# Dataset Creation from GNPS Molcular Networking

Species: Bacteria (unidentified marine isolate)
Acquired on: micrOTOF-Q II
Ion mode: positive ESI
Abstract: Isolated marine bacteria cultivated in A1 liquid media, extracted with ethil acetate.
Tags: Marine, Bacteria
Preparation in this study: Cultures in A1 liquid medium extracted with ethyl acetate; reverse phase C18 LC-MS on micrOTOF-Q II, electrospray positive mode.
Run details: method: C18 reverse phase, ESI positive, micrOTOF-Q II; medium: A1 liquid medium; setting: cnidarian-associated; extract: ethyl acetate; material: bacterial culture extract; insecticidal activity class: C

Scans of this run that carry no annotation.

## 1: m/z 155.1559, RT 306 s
135.0876 100
108.0831 88
98.0574 54
114.1500 45
115.0281 45
123.0859 44
91.0475 43
112.0799 40
110.0540 38
126.9274 22

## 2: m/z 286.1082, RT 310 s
130.0649 100
158.0612 19
103.0505 14
131.0697 14
159.0651 10
284.1339 6
129.0540 5

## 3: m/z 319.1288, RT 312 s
319.1304 100
301.1183 31
299.1051 9
302.1213 8
317.1161 4
283.1060 3
303.1218 3
130.0708 2
182.0903 2
113.0292 2

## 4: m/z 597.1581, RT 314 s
299.0791 100
163.0432 53
306.0683 42
338.0737 36
339.0788 29
321.0711 24
302.1379 23
137.0416 22
300.1533 22
337.0479 22

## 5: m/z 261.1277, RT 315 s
91.0513 100
107.0501 85
103.0544 62
130.0647 36
120.0792 34
115.0576 15
101.0675 13
146.0602 11
123.0775 7
99.0540 7

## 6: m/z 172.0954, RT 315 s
98.0918 100
95.0426 55
130.0819 34
116.0601 29
114.0843 25
118.0581 24
115.0545 22
97.0594 20
99.0945 20
110.0419 19

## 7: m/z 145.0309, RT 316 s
112.0198 100
91.0475 79
117.0575 61
113.0278 42
104.0520 35
128.0574 26
102.0432 26
118.0625 23
97.0040 23
101.0402 21

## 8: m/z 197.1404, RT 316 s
107.0736 100
122.0598 56
120.0428 39
108.0807 38
137.0558 31
115.0533 30
97.0674 29
126.0212 29
135.0939 27
100.0236 26

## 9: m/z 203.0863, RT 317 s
102.0872 100
121.0285 28
103.0918 13
109.0449 12
104.0385 10
127.0520 8
115.0661 8
126.0905 7
128.1166 7
161.1204 6

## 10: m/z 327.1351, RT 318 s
327.1335 100
145.0766 40
132.0410 25
299.1410 24
117.0544 20
311.1491 19
173.0789 15
146.0621 13
104.0513 13
118.0602 13

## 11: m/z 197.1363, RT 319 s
135.0877 100
108.0631 48
94.0226 34
106.9891 31
107.0547 30
122.0730 28
99.0040 26
133.0781 26
97.0240 24
125.0809 24

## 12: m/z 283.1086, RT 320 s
283.1121 100
104.0525 34
267.0870 28
121.0691 25
123.0864 20
107.0511 19
134.0996 18
161.0373 18
111.0454 17
135.0833 16

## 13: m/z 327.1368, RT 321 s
327.1389 100
117.0560 35
145.0808 34
132.0489 33
130.0606 30
299.1424 25
104.0478 25
128.0518 21
156.0843 20
127.0354 19

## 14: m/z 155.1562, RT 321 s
109.0722 100
122.0837 98
95.0537 78
94.0611 73
96.0870 71
135.0872 53
127.0854 52
119.0642 45
111.1195 43
123.0843 41

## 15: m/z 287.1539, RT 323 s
123.0807 100
130.0621 99
158.0594 48
110.0583 46
271.1096 46
105.0640 38
139.0966 33
270.1286 33
122.0907 32
107.0451 29

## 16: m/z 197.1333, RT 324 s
135.0937 100
113.1067 38
98.0510 34
123.0895 32
111.0382 28
121.0749 28
107.0536 27
96.0692 26
104.0516 25
94.0519 19

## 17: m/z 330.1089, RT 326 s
130.0643 100
328.1467 38
313.1281 35
158.0516 32
311.1411 25
103.0481 22
131.0642 21
312.1282 20
126.0334 18
314.1437 16

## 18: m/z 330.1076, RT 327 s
130.0647 100
158.0661 42
328.1469 30
131.0694 27
111.0834 25
123.0647 18
268.1397 17
311.1783 16
313.1091 16
312.1376 16

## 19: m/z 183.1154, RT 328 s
107.0602 100
121.0676 40
123.0913 34
93.0447 28
94.0543 25
135.0892 21
98.0977 20
122.0754 19
110.0944 15
111.0657 13

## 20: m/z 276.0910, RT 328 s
108.0466 100
261.1260 20
107.0445 14
126.0523 12
110.0593 9
274.1522 9
95.0517 8
103.0511 8
91.0498 8
96.0396 7

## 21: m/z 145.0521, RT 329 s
112.0289 100
99.0233 69
104.0437 58
113.0375 57
117.0573 39
119.0623 23

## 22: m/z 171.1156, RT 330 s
98.0942 100
114.0914 89
97.0609 50
126.0862 43
95.0587 32
112.0340 28
108.0745 22
115.0483 21
86.1023 20
127.0955 17

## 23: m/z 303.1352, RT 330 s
285.1240 100
303.1350 54
286.1280 24
261.1272 9
277.1091 7
115.0510 5
267.1111 4

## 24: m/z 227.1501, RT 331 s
114.0865 100
125.0694 85
112.0232 49
136.1044 49
97.0707 42
137.1030 42
98.0407 40
103.0519 37
126.0366 36
121.0752 33

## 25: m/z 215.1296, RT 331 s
107.0455 100
119.0481 58
116.0538 40
106.0679 40
121.0626 40
120.0418 35
115.0475 26
97.0654 24
133.0658 24
117.0637 22

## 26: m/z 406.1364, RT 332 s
296.0971 100
288.0850 20
278.0952 15
297.0934 13
404.1862 12
386.1774 10
391.1511 10
298.1079 9
100.0552 8
120.0743 8

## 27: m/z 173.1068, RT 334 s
95.0565 100
98.0936 47
91.0487 43
115.0230 21
130.0439 18
97.0715 16
112.0705 16
119.0706 16
126.0298 16
103.0590 14

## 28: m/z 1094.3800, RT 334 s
575.1589 100
576.1552 35
835.2697 26
834.2775 19
852.2896 18
333.0515 16
853.2782 10
467.1090 9
574.1364 8
616.1897 8

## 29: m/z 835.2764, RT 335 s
576.1469 100
333.0537 72
575.1670 49
577.1660 40
316.0346 38
578.1331 29
334.0595 28
357.0674 27
335.0470 25
392.0561 24

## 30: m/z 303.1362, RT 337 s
285.1241 100
303.1320 54
286.1245 21
261.1251 14
115.0532 6
98.0581 5
123.0782 5

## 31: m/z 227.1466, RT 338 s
114.0866 100
94.0643 28
199.1420 25
100.1066 24
137.1023 19
116.0590 19
122.0937 19
125.0655 19
143.0863 19
102.0294 18

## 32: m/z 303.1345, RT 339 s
285.1229 100
303.1330 47
286.1252 24
261.1228 15
107.0506 7
98.0581 6
115.0490 5
130.0618 4

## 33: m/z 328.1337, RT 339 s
107.0480 100
328.1374 73
130.0600 58
129.0558 43
133.0476 43
326.1551 43
130.1550 38
122.0755 14
299.1291 14
131.0701 14

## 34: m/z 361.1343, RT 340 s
361.1315 100
333.0512 48
130.1576 32
334.0605 18
261.1275 18
359.1198 16
315.0555 16
119.0539 13
331.1576 12
331.0533 12

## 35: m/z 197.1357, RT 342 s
100.0720 100
124.1119 74
98.0485 58
154.0730 45
141.1480 27
108.0762 25
125.0742 17
180.0992 17
119.0568 17
97.0729 15

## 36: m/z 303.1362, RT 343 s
285.1245 100
303.1340 45
286.1237 18
261.1241 12
123.0788 11
98.0569 8
115.0531 8
91.0496 6
107.0480 5

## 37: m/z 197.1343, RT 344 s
100.0725 100
98.0545 74
124.1126 70
197.1303 52
97.0683 18
169.1341 16
108.0487 16
99.0596 11
125.0700 10
112.0220 9

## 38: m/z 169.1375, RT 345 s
108.0776 100
92.0471 43
121.0725 36
126.1021 31
124.1084 31
142.0985 31
112.0296 23
122.0885 19
115.1007 18
97.0179 8

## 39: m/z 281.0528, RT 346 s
123.0797 100
122.0737 80
130.0658 60
117.9790 51
262.1082 51
108.0700 40
266.1439 34
158.0665 29
131.1548 25
118.9851 25

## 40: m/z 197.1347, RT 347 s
100.0745 100
124.1109 74
98.0531 65
154.0742 22
97.0334 16
141.1366 12
137.0823 11
125.0716 11
101.0774 9
153.0710 8

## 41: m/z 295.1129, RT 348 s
103.0526 100
91.0501 65
120.0790 32
130.0636 22
128.0585 18
105.0598 12
293.1017 11
279.0974 10
100.0747 10
129.0667 9

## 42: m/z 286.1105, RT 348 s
130.0651 100
286.1105 29
158.0611 18
103.0523 13
131.0675 10
258.1111 5
107.0525 5

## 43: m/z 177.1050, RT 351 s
130.0642 100
158.0614 67
103.0554 55
120.0584 51
131.0624 41
102.0523 36
93.0404 32
92.0526 29
121.0498 29
107.0545 28

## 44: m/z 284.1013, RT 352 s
130.0645 100
158.0684 24
107.0483 23
123.0796 20
131.0619 19
268.0954 15
112.0729 15
103.0450 14
115.0504 14
159.0672 12

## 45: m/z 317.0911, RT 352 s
315.1333 100
102.0866 65
299.1113 64
110.0563 27
259.0653 26
300.1042 22
130.0609 21
284.1061 21
132.0728 20
256.0999 20

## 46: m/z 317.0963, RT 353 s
315.1309 100
284.1019 86
298.1252 76
102.0915 67
300.1019 52
130.0602 44
103.0524 42
110.0633 40
302.0873 39
273.1846 38

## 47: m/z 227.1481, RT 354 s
121.0743 100
122.0812 78
94.0599 65
137.1056 62
107.0589 51
108.0683 49
109.0790 43
136.1038 34
191.1260 24
118.0616 23

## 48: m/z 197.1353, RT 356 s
98.0560 100
124.1117 50
100.0728 33
154.0752 12
169.1366 11
197.1320 10
141.1354 9
97.0418 9
137.0695 8
109.0773 5

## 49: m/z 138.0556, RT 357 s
120.0440 100
96.0414 77
121.0681 35
112.0435 11
94.0440 4

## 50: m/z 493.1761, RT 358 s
465.1761 100
315.0659 73
488.1945 33
466.1830 32
297.0528 25
338.0930 21
270.0733 18
316.0663 17
271.0904 14
298.0568 13

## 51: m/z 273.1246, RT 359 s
273.1232 100
115.0527 27
255.1149 26
256.1054 18
257.1147 10
130.0681 10
129.0622 8
128.0446 7
107.0656 7
122.0689 7

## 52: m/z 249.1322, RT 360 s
91.0509 100
103.0535 92
120.0803 82
92.0503 18
121.0768 13
97.0384 13
128.0533 12
94.0550 10
105.0641 8
113.0333 7

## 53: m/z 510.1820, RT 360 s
284.0555 100
482.1766 39
296.0515 28
261.1231 23
110.0948 19
120.0765 18
91.0476 16
115.0398 16
297.0500 15
449.1071 15

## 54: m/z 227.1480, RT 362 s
115.0515 100
113.0724 87
154.0703 42
114.0566 40
153.1393 38
155.0694 33
181.0734 28
95.0539 25
105.0499 24
108.0713 22

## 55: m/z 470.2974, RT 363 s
274.1198 100
130.0662 83
468.1961 28
271.0984 22
452.1821 20
272.0984 18
113.0708 17
263.1513 15
354.0747 14
121.0850 13

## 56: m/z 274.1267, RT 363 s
130.0685 100
103.0556 41
255.1154 34
115.0492 29
131.0667 16
256.1142 16
181.0811 13
105.0670 12
122.0724 10
272.1389 10

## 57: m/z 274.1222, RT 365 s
130.0650 100
103.0513 29
256.1097 16
255.1105 11
104.0561 8
115.0520 8
117.0608 7
272.1213 7
102.0438 6
116.0551 5

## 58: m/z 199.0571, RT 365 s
98.0553 100
124.1124 28
100.0735 24
108.0470 11
99.0619 11
197.1264 11
141.1356 9
169.1320 8
97.0333 8
125.1102 7

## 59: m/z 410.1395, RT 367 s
410.1350 100
278.0995 74
279.0941 21
123.0786 19
327.0594 17
408.1770 14
394.1420 13
120.0445 12
366.1523 11
94.0587 10

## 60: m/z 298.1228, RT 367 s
298.1243 100
283.1046 54
281.0940 45
130.0651 33
296.1254 17
284.0950 16
280.1063 11
282.1318 10
265.1029 9
253.1125 9

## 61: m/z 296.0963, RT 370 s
103.0464 100
123.0777 67
281.1014 54
102.0866 46
294.1389 46
253.1176 43
144.0554 42
277.0998 42
131.0567 41
278.0901 41

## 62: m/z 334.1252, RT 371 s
270.1227 100
130.0653 33
113.0354 17
271.1223 16
121.0633 14
123.0782 13
108.0429 6
332.1193 5
317.0829 5
142.0680 4

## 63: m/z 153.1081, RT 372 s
135.0896 100
92.0429 74
95.0552 74
107.0642 74
120.0651 72
106.0600 43
123.0939 40
97.0777 39
121.0984 39
109.0635 35

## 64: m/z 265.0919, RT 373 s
103.0501 100
121.0646 41
104.0511 26
263.1181 16
134.0740 14
98.9762 14
122.0682 14
250.1505 14
189.0976 13
105.0539 12

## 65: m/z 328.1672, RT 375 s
311.1429 100
312.1420 16
130.0629 6
269.1212 6
133.0653 5
310.1228 5
111.0368 5
105.0707 4
326.1509 4

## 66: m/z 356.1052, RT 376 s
121.0639 100
103.0574 24
130.0589 24
292.1105 13
290.0945 13
324.1392 12
340.1470 11
91.0547 8
93.0625 7
294.1259 7

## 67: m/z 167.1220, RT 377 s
123.0877 100
95.0614 35
124.0930 32
96.0709 28
121.0772 27
137.1086 26
97.0419 25
149.1144 21
107.0636 20
99.0871 20

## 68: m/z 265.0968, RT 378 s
121.0661 100
103.0638 57
118.0610 32
134.0885 32
122.0353 26
104.0503 21
120.1123 21
93.0451 21
113.0870 20
129.0455 20

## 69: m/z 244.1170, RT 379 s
130.0654 100
103.0530 44
131.0693 11
115.0533 5

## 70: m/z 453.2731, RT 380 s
114.0815 100
153.1389 54
124.1104 52
136.1124 44
227.1487 22
111.0902 13
125.0709 13
126.1280 12
143.0817 11
181.1380 10

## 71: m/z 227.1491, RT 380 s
114.0714 100
136.1137 54
153.1380 48
124.1104 31
86.0594 29
125.0716 20
115.0650 17
98.0460 16
111.0874 15
96.0408 14

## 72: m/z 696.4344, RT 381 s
453.2719 100
454.2748 35
227.1492 15
181.1373 10
153.1391 7
455.2752 5

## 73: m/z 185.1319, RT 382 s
112.1105 100
113.0335 69
114.0904 66
109.0852 37
108.0467 29
128.0650 27
126.0455 22
119.0451 22
97.0490 21
113.1083 20

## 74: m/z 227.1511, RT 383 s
114.0674 100
136.1098 53
124.1112 44
153.1414 38
86.0618 34
98.0495 30
94.0595 27
115.0675 15
126.1282 14
111.0929 14

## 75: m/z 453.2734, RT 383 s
114.0843 100
153.1396 63
136.1114 59
124.1105 55
227.1496 49
181.1339 21
111.0908 14
125.0695 13
126.1258 13
143.0802 10

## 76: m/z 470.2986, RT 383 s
130.0653 100
227.1401 21
114.0807 15
124.1130 10
131.0693 8
153.1394 6
136.1154 5
228.1415 4

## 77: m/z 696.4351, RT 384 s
453.2724 100
454.2749 37
227.1493 26
181.1362 15
153.1393 9
455.2751 6

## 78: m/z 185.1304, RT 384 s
112.1106 100
114.0941 27
113.0329 23
97.0603 17
103.0433 16
118.0660 15
115.0496 12
101.0655 11
131.0852 10
110.0586 9

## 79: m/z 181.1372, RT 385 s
121.0646 100
103.0553 10
91.0548 10
92.0507 8
125.1134 6
102.0368 6
132.0591 6
94.0500 6
104.0847 6
97.0165 5

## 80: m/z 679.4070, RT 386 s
453.2698 100
454.2783 21
227.1385 14
452.1475 11
435.1394 10
455.1746 8
507.1898 8
455.2737 7
153.1333 7
453.0852 7

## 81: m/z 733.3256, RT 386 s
506.1839 100
507.1886 91
508.1857 25
524.1910 23
548.2151 20
525.2005 15
299.0717 13
322.0884 11
504.1725 6
549.2156 6

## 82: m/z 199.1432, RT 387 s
122.0847 100
128.0610 61
154.0645 57
124.1102 47
131.0490 45
98.0501 41
109.0698 40
136.1114 40
94.0643 39
119.0494 39

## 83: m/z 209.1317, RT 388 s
119.0549 100
98.0578 97
107.0667 96
115.0504 90
94.0591 88
121.0695 75
106.0561 56
136.0733 50
142.0704 50
138.1232 37

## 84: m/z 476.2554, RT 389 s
249.1166 100
290.1397 36
91.0510 27
120.0794 24
130.0614 14
250.1299 14
92.0512 12
474.1476 12
434.1700 9
131.0496 9

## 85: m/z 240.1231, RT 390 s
154.0653 100
155.0708 32
128.0506 24
181.0759 22
130.0681 19
115.0505 17
127.0514 13
119.0588 13
95.0595 13
153.0589 13

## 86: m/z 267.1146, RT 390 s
130.0646 100
227.1483 82
265.1143 72
108.0484 68
114.0560 65
106.0697 56
107.0643 56
105.0254 51
253.0892 50
117.0554 49

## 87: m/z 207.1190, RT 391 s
121.0770 100
118.0558 68
107.0570 55
103.0618 49
106.0674 43
117.0572 41
92.0587 39
108.0413 33
98.0588 31
122.0649 29

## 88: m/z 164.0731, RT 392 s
95.0329 100
120.0415 73
105.0674 44
106.0673 32
94.0615 27
134.0701 19
112.0345 18
96.0454 16
107.0557 15
116.0468 15

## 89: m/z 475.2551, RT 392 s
249.1220 100
120.0776 66
290.1342 53
114.0513 35
118.0656 31
473.1925 27
91.0477 26
96.0393 26
121.0700 26
130.0482 25

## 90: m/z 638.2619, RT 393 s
322.0864 100
507.1861 98
413.1498 96
412.1353 83
415.1113 64
410.1298 51
358.0913 46
340.0969 45
548.2189 40
299.0681 40

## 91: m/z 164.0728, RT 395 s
95.0362 100
120.0448 70
164.0712 43
122.0587 35
106.0694 32
134.0597 30
121.0472 27
94.0268 23
136.0750 18
93.0554 17

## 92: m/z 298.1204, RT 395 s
283.1082 100
298.1206 44
280.1125 13
255.1146 8
265.0958 6
154.0628 5
169.0808 4
282.0821 4

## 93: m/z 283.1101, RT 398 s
267.1138 100
268.1178 22
266.1221 16
265.0974 15
249.0991 13
206.0820 8
109.0615 7
108.0542 7
182.0845 6

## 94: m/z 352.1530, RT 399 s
352.1506 100
335.1245 31
291.1342 15
334.1351 15
336.1278 7
317.1147 5
118.0601 5
147.0932 5
350.1651 3
159.0938 3

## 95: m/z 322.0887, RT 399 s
123.0796 100
322.0897 93
305.1072 49
263.1311 29
320.1750 29
294.1143 18
114.0371 17
289.1337 17
133.0711 16
306.1320 16

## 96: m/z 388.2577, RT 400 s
371.2230 100
133.0806 19
370.1460 13
386.1159 13
341.1353 12
386.2104 10
121.0241 10
327.1819 9
329.3343 9
368.1504 9

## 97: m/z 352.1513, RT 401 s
352.1506 100
335.1230 31
291.1340 20
334.1383 11
336.1310 8
317.1142 4
118.0617 4
147.0906 4
263.1421 2
120.0754 2

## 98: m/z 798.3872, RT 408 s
261.1248 100
521.2394 41
262.1266 34
522.2411 29
120.0794 12
523.2434 5

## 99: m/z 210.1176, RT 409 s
91.0507 100
151.0775 81
119.0495 51
107.0479 34
95.0455 22
115.0555 17
92.0540 15
120.0521 8
152.0830 7
135.0928 6

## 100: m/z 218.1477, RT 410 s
150.0789 100
108.0434 73
123.0653 33
109.0470 24
96.0535 17
133.0507 13
106.0443 10
151.0822 7
135.0567 7
134.0535 6
